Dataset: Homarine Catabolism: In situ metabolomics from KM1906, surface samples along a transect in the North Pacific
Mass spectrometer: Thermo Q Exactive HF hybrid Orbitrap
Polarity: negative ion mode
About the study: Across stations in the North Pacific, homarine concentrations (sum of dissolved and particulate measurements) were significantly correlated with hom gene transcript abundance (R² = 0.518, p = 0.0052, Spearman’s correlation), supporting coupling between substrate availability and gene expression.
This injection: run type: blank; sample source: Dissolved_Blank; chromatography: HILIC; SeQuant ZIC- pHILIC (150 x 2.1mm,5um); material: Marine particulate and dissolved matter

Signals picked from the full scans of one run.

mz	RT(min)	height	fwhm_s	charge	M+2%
61.002	6.30	1.3e5	7	-	-
112.998	6.30	1.1e5	32	-	-
166.050	6.30	9.6e4	17	-	-
283.629	6.30	7.8e4	42	-	-
99.044	6.30	6.0e4	7	-	-
212.241	6.31	2.4e5	7	-	-
235.121	6.31	2.3e5	82	-	-
211.278	6.31	2.0e5	12	-	-
93.019	6.31	1.4e5	10	-	-
101.023	6.31	1.2e5	23	-	-
94.931	6.31	9.4e4	12	-	-
94.029	6.31	7.6e4	27	-	-
311.902	6.31	7.5e4	15	-	-
292.192	6.31	5.6e4	13	-	-
183.102	6.33	7.5e4	14	-	-
122.034	6.33	7.0e4	7	-	-
61.115	6.34	2.0e5	14	-	-
114.935	6.34	8.6e4	21	-	-
227.202	6.34	8.4e4	21	-	-
61.027	6.34	5.8e4	11	-	-
188.035	6.36	1.6e5	40	-	-
167.057	6.36	1.1e5	63	-	-
168.049	6.36	9.4e4	35	-	-
116.933	6.36	5.1e4	15	-	-
113.060	6.36	4.9e4	14	-	-
72.992	6.37	1.1e5	18	-	-
129.055	6.37	9.8e4	14	-	-
206.163	6.37	9.1e4	57	-	-
81.045	6.37	7.3e4	16	-	-
95.024	6.37	6.4e4	11	-	-
122.966	6.39	8.6e4	51	-	-
188.093	6.39	6.6e4	14	-	-
65.997	6.39	5.6e4	6	-	-
82.029	6.41	9.5e4	24	-	-
337.907	6.41	9.3e4	7	-	-
91.980	6.41	8.2e4	6	-	-
150.066	6.41	7.3e4	7	-	-
107.024	6.41	6.5e4	16	-	-
123.901	6.41	4.8e4	5	-	-
212.017	6.42	1.7e5	33	-	-
332.884	6.42	8.2e4	15	-	-
136.051	6.42	7.1e4	10	-	-
206.046	6.44	6.5e4	17	-	-
88.003	6.45	8.9e4	19	-	-
68.024	6.45	8.0e4	7	-	-
107.043	6.45	7.7e4	12	-	-
121.051	6.45	6.4e4	7	-	-
164.035	6.47	1.6e5	14	-	-
227.088	6.47	1.2e5	19	-	-
140.985	6.47	9.3e4	23	-	-
93.019	6.48	7.8e4	11	-	-
311.902	6.48	7.3e4	5	-	-
170.996	6.48	6.0e4	9	-	-
144.975	6.50	6.8e4	19	-	-
71.013	6.51	6.5e4	7	-	-
227.057	6.53	1.3e5	32	-	-
239.140	6.55	1.2e5	31	-	-
165.040	6.55	6.4e4	7	-	-
228.932	6.55	6.4e4	19	-	-
183.102	6.56	1.0e5	9	-	-
283.629	6.56	8.2e4	30	-	-
227.202	6.56	6.9e4	6	-	-
156.943	6.58	1.0e5	43	-	-
129.055	6.58	6.3e4	8	-	-
95.024	6.58	5.5e4	8	-	-
132.056	6.59	3.0e5	8	-	-
61.018	6.59	2.6e5	5	-	-
145.051	6.59	1.3e5	7	-	-
92.024	6.59	1.2e5	15	-	-
163.062	6.59	1.1e5	4	-	-
157.051	6.59	1.1e5	13	-	-
130.040	6.59	1.1e5	21	-	-
122.071	6.59	9.1e4	143	-	-
117.018	6.59	8.8e4	20	-	-
133.051	6.59	6.7e4	6	-	-
312.899	6.61	8.1e4	7	-	-
221.984	6.61	7.4e4	19	-	-
138.066	6.61	7.0e4	11	-	-
61.002	6.62	1.4e5	7	-	-
68.013	6.62	9.6e4	19	-	-
88.039	6.62	6.6e4	17	-	-
72.992	6.64	7.8e4	11	-	-
117.055	6.64	7.7e4	22	-	-
215.082	6.64	6.9e4	11	-	-
63.961	6.65	7.7e4	26	-	-
87.008	6.67	6.7e4	26	-	-
71.013	6.68	6.5e4	16	-	-
293.891	6.68	6.0e4	11	-	-
249.970	6.70	6.0e4	23	-	-
451.945	6.73	9.3e4	20	-	-
143.070	6.73	7.0e4	16	-	-
81.045	6.73	6.5e4	12	-	-
157.011	6.75	9.7e4	92	-	-
100.039	6.75	7.3e4	18	-	-
113.060	6.75	6.3e4	10	-	-
117.928	6.75	5.4e4	7	-	-
201.998	6.76	1.9e5	22	-	-
136.051	6.76	1.2e5	8	-	-
150.066	6.76	1.1e5	18	-	-
137.035	6.76	1.0e5	49	-	-
